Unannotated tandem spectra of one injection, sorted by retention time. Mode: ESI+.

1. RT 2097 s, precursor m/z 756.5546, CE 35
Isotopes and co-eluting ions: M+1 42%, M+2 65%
mz	Abund (%)
381.304	11
395.923	9
460.256	7
478.510	64
485.068	6
487.549	35
496.420	29
500.416	100
518.367	28
519.955	6
573.387	12
602.675	22
608.487	6
627.623	14
628.433	7
651.285	6
658.293	17
669.465	55
676.276	10
681.326	31
691.921	9
738.545	18

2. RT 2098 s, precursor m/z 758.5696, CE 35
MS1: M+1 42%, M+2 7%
mz	Abund (%)
281.094	24
397.381	12
478.438	93
496.317	100
502.000	31
502.680	95
520.572	79
573.308	41
575.497	65
712.501	21
715.105	23

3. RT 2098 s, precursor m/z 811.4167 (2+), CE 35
mz	Abund (%)
666.418	16
679.936	20
680.585	54
722.793	16
723.450	4
728.612	6
736.764	100
737.470	30
788.446	24
793.620	11
802.132	5
994.492	4
995.537	5
1065.469	5
1066.466	9
1164.447	7
1165.521	18
1166.485	7
1222.478	8
1223.483	4

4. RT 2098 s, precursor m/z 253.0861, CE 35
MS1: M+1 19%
mz	Abund (%)
103.048	4
129.088	19
151.115	100
165.137	5
166.833	4
179.118	7
185.199	5
197.216	11
207.156	4
225.171	21
235.260	13
237.017	7
238.187	33

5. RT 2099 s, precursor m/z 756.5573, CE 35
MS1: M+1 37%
mz	Abund (%)
286.145	10
345.422	21
385.153	17
396.125	36
419.206	8
478.468	74
494.107	26
496.405	80
500.355	100
520.203	10
525.188	14
545.317	58
577.539	9
594.562	8
615.190	11
700.452	18
720.562	11
724.497	65
732.559	19
734.440	62
739.146	9
743.694	23

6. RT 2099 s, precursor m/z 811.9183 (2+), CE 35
mz	Abund (%)
666.951	10
680.175	21
680.954	42
722.907	5
723.603	10
737.151	100
737.980	22
788.979	21
793.757	4
794.550	8
1066.512	5
1067.488	5
1164.404	4
1165.484	11
1166.517	14
1223.516	6

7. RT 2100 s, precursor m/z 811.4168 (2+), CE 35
mz	Abund (%)
666.211	19
666.973	5
680.282	62
681.065	15
722.809	17
723.447	4
728.090	10
736.517	51
737.123	100
788.443	26
793.628	12
994.402	4
1065.575	6
1066.509	7
1164.486	11
1165.533	23
1166.656	6
1221.635	5
1222.566	8

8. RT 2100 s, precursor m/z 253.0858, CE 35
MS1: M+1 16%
mz	Abund (%)
129.057	7
151.127	100
179.102	5
235.155	6
238.134	16

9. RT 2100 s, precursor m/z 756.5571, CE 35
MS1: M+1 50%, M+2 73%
mz	Abund (%)
422.323	8
456.099	14
465.423	27
478.558	64
494.388	27
496.171	33
500.451	100
502.560	15
518.069	31
520.420	86
527.281	30
573.127	26
615.555	28
625.505	27
658.135	25
662.187	87
669.744	10
699.666	12
729.778	43
736.305	55
737.951	11
739.238	28

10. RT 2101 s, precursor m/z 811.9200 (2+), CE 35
mz	Abund (%)
666.591	15
680.630	62
681.533	10
722.924	7
723.590	14
736.741	44
737.631	100
788.786	21
789.457	10
794.146	12
802.554	5
1066.482	6
1067.493	6
1164.571	7
1165.502	10
1166.509	18
1167.551	4
1222.581	6
1223.569	9

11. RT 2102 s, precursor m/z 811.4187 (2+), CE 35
mz	Abund (%)
666.186	18
667.070	5
680.241	52
680.957	17
723.149	15
728.258	8
736.770	100
737.485	31
788.529	30
793.591	13
802.182	4
1065.490	5
1066.462	9
1164.489	8
1165.497	23
1166.520	6
1222.526	7
1223.585	5

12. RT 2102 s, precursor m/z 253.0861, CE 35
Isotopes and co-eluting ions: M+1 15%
mz	Abund (%)
151.102	100
151.949	4
197.062	11
225.165	6
235.106	4
238.093	17
238.952	4

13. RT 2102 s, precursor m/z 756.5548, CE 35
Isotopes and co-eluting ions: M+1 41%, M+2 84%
mz	Abund (%)
330.849	10
400.673	8
435.101	30
476.484	9
478.262	100
478.926	16
494.546	23
496.053	7
500.380	28
518.227	35
530.435	9
531.533	15
573.517	34
593.182	39
609.443	35
614.010	15
657.335	7
673.491	17
682.636	8
706.953	12
724.154	15
738.260	27

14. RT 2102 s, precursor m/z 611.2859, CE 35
mz	Abund (%)
195.106	16
196.140	10
236.231	7
237.179	6
365.189	5
366.201	7
367.190	15
368.190	7
369.157	8
370.183	10
397.248	34
398.361	66
399.339	86
436.263	7
437.216	10
438.271	11
448.223	20
449.239	66
450.239	100
579.366	49
593.264	7

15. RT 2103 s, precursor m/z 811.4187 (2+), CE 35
mz	Abund (%)
666.421	13
679.917	13
680.562	36
722.819	10
723.534	5
736.949	100
737.869	4
788.461	17
793.683	11
802.001	4
1066.466	5
1164.668	6
1165.521	13
1166.466	5
1222.559	6

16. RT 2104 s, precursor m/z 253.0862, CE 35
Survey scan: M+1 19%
mz	Abund (%)
129.028	6
151.106	100
154.945	7
207.036	5
225.225	8
235.078	5
238.197	11

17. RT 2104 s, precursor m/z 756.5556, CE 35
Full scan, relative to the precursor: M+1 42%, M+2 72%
mz	Abund (%)
336.331	39
374.353	7
380.022	8
396.149	11
478.523	62
500.413	100
512.370	29
518.095	8
545.010	6
570.982	23
576.208	15
580.150	6
599.368	20
604.641	18
609.437	12
615.673	7
628.320	35
642.175	6
670.298	7
719.311	7
738.124	32
740.967	29

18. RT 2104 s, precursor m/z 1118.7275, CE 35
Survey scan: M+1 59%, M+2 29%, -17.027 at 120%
mz	Abund (%)
394.019	96
486.059	12
527.315	34
592.448	33
681.333	65
691.255	26
795.262	25
827.458	100
834.495	47
837.397	40
850.285	8
875.539	9
939.797	74
955.816	48
956.432	49
984.043	39
989.592	59
1100.459	36

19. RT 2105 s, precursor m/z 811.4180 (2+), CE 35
mz	Abund (%)
666.440	15
680.354	62
722.973	15
728.284	4
736.788	100
737.457	28
788.299	14
789.093	6
793.759	13
802.371	4
1065.510	5
1066.541	6
1164.530	8
1165.549	16
1166.493	6
1222.558	8

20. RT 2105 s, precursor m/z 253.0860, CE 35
mz	Abund (%)
123.017	5
151.140	100
152.189	6
185.034	6
197.192	12
225.240	11
235.063	10
238.029	18

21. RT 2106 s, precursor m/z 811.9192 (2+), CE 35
mz	Abund (%)
666.225	7
667.005	13
680.124	18
680.790	41
681.487	12
723.233	15
728.649	5
736.701	40
737.315	100
737.979	26
788.970	21
793.770	5
794.535	8
802.649	5
1066.604	6
1067.514	6
1164.497	7
1165.512	12
1166.542	15
1223.534	7

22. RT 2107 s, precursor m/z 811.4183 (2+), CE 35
mz	Abund (%)
666.186	12
680.236	57
680.975	14
723.049	21
727.780	5
736.753	100
737.464	38
788.510	25
793.241	5
794.088	6
1065.403	5
1066.468	6
1164.544	8
1165.541	20
1166.546	5
1222.554	8

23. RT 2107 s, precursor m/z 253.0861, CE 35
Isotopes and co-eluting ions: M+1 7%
mz	Abund (%)
103.140	5
129.103	9
151.113	100
167.211	4
185.124	5
197.159	8
206.971	6
225.247	10
235.243	10
238.196	21
239.020	9

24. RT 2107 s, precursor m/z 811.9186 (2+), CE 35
mz	Abund (%)
666.600	11
667.514	5
680.158	21
680.943	45
722.541	5
723.464	12
736.638	29
737.440	100
788.845	20
789.448	7
794.520	8
802.572	5
1067.470	6
1164.636	4
1165.585	12
1166.487	14
1222.590	7
1223.556	5

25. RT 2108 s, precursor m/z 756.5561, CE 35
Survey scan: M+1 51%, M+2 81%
mz	Abund (%)
308.043	26
387.321	10
460.328	9
478.299	41
496.796	74
500.352	100
502.474	28
515.357	13
518.472	20
520.173	27
541.378	27
553.228	52
563.302	13
575.428	8
617.399	17
650.021	40
660.267	25
661.938	71
684.732	58
695.351	8
738.509	77
739.384	13

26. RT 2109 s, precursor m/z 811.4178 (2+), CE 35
mz	Abund (%)
666.474	12
680.349	44
722.959	12
728.077	5
736.914	100
788.525	17
793.335	4
794.153	4
802.253	4
1065.457	4
1066.480	6
1164.660	8
1165.561	15
1166.463	5
1222.506	5

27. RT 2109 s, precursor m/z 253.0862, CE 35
mz	Abund (%)
151.067	100
152.084	7
179.090	6
207.163	5
225.163	7
238.057	20
239.127	9

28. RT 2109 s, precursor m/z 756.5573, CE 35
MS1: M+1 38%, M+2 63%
mz	Abund (%)
336.241	9
363.050	24
396.104	17
431.687	11
471.250	8
476.150	23
478.365	100
494.158	12
496.403	50
500.429	97
502.403	18
518.629	15
564.456	19
573.394	29
575.534	13
576.517	10
615.447	44
668.374	11
713.618	16
720.288	13
736.861	22
738.385	32

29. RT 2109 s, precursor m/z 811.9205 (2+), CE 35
mz	Abund (%)
666.678	14
680.345	39
681.034	39
723.549	14
728.570	7
736.798	50
737.530	100
738.572	5
789.048	29
793.898	6
794.515	8
802.557	5
1065.422	4
1066.461	4
1067.523	7
1164.575	6
1165.553	12
1166.531	15
1167.564	4
1222.479	4
1223.541	7

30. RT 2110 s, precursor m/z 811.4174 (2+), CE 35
mz	Abund (%)
665.967	5
666.589	12
680.301	49
681.030	11
722.952	15
727.828	4
736.772	100
737.449	27
788.532	23
793.726	10
1065.446	5
1066.453	8
1164.475	8
1165.496	19
1166.537	5
1222.544	10

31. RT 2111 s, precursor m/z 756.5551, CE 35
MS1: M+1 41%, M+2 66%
mz	Abund (%)
339.183	27
397.222	13
419.312	21
462.993	58
478.506	34
493.465	14
494.406	21
496.341	38
500.033	54
518.458	95
583.639	25
615.343	12
622.913	20
628.734	100
657.571	16
673.383	18
681.094	18
710.395	42
714.687	13
725.485	56
726.945	41
738.771	69

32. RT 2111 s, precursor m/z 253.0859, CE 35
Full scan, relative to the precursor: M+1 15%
mz	Abund (%)
129.089	17
151.130	100
179.078	7
217.096	6
225.208	16
238.127	21

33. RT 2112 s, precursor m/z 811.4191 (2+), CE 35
mz	Abund (%)
666.172	14
680.223	57
680.972	13
722.979	15
728.060	7
736.397	33
737.075	100
788.296	17
788.914	5
793.685	11
802.074	7
1066.479	8
1164.491	12
1165.540	17
1166.506	4
1222.534	8
1223.482	4

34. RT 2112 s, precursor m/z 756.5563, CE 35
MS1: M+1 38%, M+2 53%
mz	Abund (%)
262.298	28
331.315	30
379.087	64
396.343	51
397.380	17
455.749	22
494.994	11
496.377	32
500.378	100
502.331	28
503.464	27
513.443	49
573.540	12
584.480	36
615.844	12
658.543	16
665.741	60
668.406	47
710.164	68
721.115	42
738.183	50
739.447	85

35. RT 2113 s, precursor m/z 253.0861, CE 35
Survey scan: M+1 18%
mz	Abund (%)
129.006	14
151.096	100
152.041	13
207.929	6
225.198	8
235.094	7
238.161	19

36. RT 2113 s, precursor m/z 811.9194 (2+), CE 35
mz	Abund (%)
666.129	5
666.831	7
680.231	22
680.878	35
681.510	5
722.804	4
723.600	10
728.900	5
737.115	100
737.937	26
789.036	24
794.017	8
1066.517	6
1067.481	5
1164.583	8
1165.578	9
1166.558	15
1223.568	7

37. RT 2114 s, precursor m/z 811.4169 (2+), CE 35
mz	Abund (%)
666.204	11
679.929	14
680.542	36
722.986	12
736.916	100
737.910	5
788.518	21
793.290	5
793.993	6
1066.483	5
1164.513	9
1165.552	17
1166.586	6
1222.516	5

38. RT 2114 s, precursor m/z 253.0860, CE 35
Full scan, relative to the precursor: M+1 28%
mz	Abund (%)
129.142	14
147.146	4
151.037	100
165.952	4
166.982	5
197.207	8
207.131	10
225.047	11
238.048	15
239.025	4

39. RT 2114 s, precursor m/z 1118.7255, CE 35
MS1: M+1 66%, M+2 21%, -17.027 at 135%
mz	Abund (%)
485.920	11
522.250	15
609.571	23
632.298	42
647.151	15
664.238	13
665.365	8
681.204	89
782.599	22
795.608	8
908.977	6
956.320	100
1006.904	10
1089.518	25

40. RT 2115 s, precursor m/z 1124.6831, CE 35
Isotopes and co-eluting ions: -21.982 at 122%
mz	Abund (%)
995.616	6
1066.504	100
1106.553	25

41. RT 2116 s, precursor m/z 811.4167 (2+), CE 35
mz	Abund (%)
666.576	7
679.839	7
680.522	44
722.793	12
736.910	100
737.909	5
788.467	17
794.010	6
1066.520	6
1164.463	6
1165.522	16
1166.494	5
1222.548	6

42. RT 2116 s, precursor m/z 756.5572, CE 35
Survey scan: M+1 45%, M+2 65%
mz	Abund (%)
322.081	15
496.398	100
500.367	91
501.225	19
554.786	62
598.812	13
609.584	12
612.637	8
615.790	12
616.547	7
627.489	18
655.459	35
666.407	18
667.267	17
697.519	26
719.036	16
720.158	18
723.440	53
733.458	51
737.062	20
738.430	88

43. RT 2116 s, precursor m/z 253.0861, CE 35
mz	Abund (%)
151.100	100
166.986	9
179.050	5
197.173	7
207.164	8
217.007	5
225.086	11
235.020	7
238.197	27

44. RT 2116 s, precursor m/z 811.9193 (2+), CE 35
mz	Abund (%)
666.766	14
680.168	24
680.986	39
722.635	4
723.435	8
728.563	7
736.679	28
737.472	100
789.000	25
793.872	6
794.570	8
802.667	4
1066.404	5
1067.553	6
1164.426	4
1165.510	11
1166.513	11
1223.512	5

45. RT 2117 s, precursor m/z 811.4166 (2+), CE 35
mz	Abund (%)
666.328	14
667.099	4
680.208	56
680.980	18
722.793	18
723.531	6
728.082	6
736.723	100
737.437	43
788.554	23
793.758	8
802.074	5
995.504	4
1065.516	6
1066.522	9
1164.484	11
1165.510	22
1166.532	6
1222.633	9

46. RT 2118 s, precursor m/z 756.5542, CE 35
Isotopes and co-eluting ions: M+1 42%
mz	Abund (%)
229.191	26
477.850	52
494.488	31
496.403	100
499.436	20
500.368	65
502.562	18
503.578	23
549.256	24
550.706	21
575.440	18
592.442	16
600.339	27
609.495	50
642.023	11
658.192	27
671.039	14
682.578	11
686.398	13
702.528	13
720.856	29
738.499	43

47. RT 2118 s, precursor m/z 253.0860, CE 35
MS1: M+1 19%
mz	Abund (%)
128.992	17
151.165	100
178.983	5
197.156	11
207.161	6
208.146	5
225.191	14
238.211	24

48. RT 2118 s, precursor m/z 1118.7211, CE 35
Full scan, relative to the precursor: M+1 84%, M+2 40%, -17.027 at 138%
mz	Abund (%)
650.667	28
666.306	24
795.150	42
818.545	7
827.456	80
834.969	45
986.759	23
1099.953	100
1100.696	82

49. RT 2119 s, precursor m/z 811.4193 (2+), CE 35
mz	Abund (%)
666.129	11
666.958	4
680.225	46
680.976	11
722.815	13
723.476	5
728.098	5
736.783	100
737.473	36
788.533	25
793.244	5
794.117	6
1065.437	5
1066.409	8
1164.469	9
1165.518	21
1166.573	6
1222.579	10

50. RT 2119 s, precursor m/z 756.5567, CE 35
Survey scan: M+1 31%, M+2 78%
mz	Abund (%)
374.685	20
476.118	15
478.525	59
489.680	13
496.217	35
500.478	100
502.315	52
503.552	16
507.135	10
518.060	7
561.969	50
571.291	7
573.635	31
600.397	77
603.379	25
665.752	35
672.944	63
694.096	6
695.460	22
727.600	12
734.474	24
737.541	17

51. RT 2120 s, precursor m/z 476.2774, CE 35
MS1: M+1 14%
mz	Abund (%)
261.315	6
335.328	79
415.161	10
458.169	100

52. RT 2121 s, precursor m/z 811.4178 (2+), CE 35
mz	Abund (%)
666.207	12
680.233	41
680.959	10
722.796	12
723.431	4
736.911	100
737.910	8
788.274	10
788.959	8
793.705	8
1066.653	5
1164.730	9
1165.568	11
1166.550	6
1222.540	6

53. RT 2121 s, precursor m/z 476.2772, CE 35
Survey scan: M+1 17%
mz	Abund (%)
261.278	7
335.308	74
415.190	9
458.139	100

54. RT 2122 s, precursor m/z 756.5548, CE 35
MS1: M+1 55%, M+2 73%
mz	Abund (%)
319.213	6
347.073	9
423.128	9
478.360	100
479.474	6
496.418	20
500.353	88
502.567	6
518.412	10
520.150	28
599.414	7
606.773	7
608.329	11
609.758	9
616.262	5
617.731	32
627.809	8
675.113	13
682.289	9
706.672	11
710.652	7
738.224	28

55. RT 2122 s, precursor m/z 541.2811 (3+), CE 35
mz	Abund (%)
491.359	11
509.703	10
525.745	6
736.530	100
737.416	5

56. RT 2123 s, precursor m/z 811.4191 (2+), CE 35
mz	Abund (%)
666.162	10
666.935	5
680.243	37
681.079	12
722.763	8
723.617	4
728.195	5
736.927	100
737.972	4
788.361	13
793.537	7
1066.521	6
1164.508	6
1165.554	13
1222.445	7

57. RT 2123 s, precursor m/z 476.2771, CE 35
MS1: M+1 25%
mz	Abund (%)
261.218	8
335.224	85
415.137	12
458.137	100

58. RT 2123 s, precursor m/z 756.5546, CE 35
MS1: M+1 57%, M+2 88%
mz	Abund (%)
213.048	13
337.400	21
354.314	18
366.263	16
420.457	37
441.429	18
478.534	98
496.180	65
496.787	45
499.498	13
500.406	58
502.365	65
518.358	31
520.183	100
573.759	35
612.378	22
615.140	32
628.741	74
661.604	41
704.271	27
724.204	50
738.449	29

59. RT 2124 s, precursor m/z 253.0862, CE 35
mz	Abund (%)
129.136	14
151.091	100
185.096	5
207.100	10
224.984	9
235.153	19
238.201	26

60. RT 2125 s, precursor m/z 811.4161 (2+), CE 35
mz	Abund (%)
666.295	14
680.196	44
680.943	20
722.795	12
723.564	5
728.399	5
736.770	100
737.512	30
788.482	23
793.344	5
794.074	7
995.401	5
1065.426	5
1066.471	7
1164.481	8
1165.486	22
1166.519	8
1221.555	5
1222.507	7

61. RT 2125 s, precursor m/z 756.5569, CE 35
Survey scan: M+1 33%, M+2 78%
mz	Abund (%)
273.216	9
346.251	13
397.222	4
440.938	11
476.524	25
478.439	10
494.414	20
496.367	26
500.492	100
502.671	7
520.515	27
545.428	19
573.441	12
591.657	13
609.454	9
615.487	49
616.276	32
627.610	10
628.522	21
699.472	9
702.438	17
738.480	48

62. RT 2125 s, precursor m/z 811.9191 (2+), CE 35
mz	Abund (%)
666.240	9
666.994	12
680.184	15
680.931	39
723.142	14
728.664	6
736.670	27
737.456	100
788.809	19
789.583	7
793.690	5
794.392	9
802.785	5
1066.477	4
1067.493	7
1164.602	10
1165.532	10
1166.474	14
1167.443	4
1222.676	4
1223.547	7

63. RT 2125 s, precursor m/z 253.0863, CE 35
mz	Abund (%)
129.105	9
151.098	100
152.140	9
167.073	4
197.009	19
208.021	5
217.166	5
225.170	24
235.223	17
238.163	21
239.282	4

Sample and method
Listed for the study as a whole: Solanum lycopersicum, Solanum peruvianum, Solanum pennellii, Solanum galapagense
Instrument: LTQ-FT (Thermo Fisher Scientific)
Sample: cultivar: LA3858; tissue: fruit; organism: Solanum peruvianum
Dataset: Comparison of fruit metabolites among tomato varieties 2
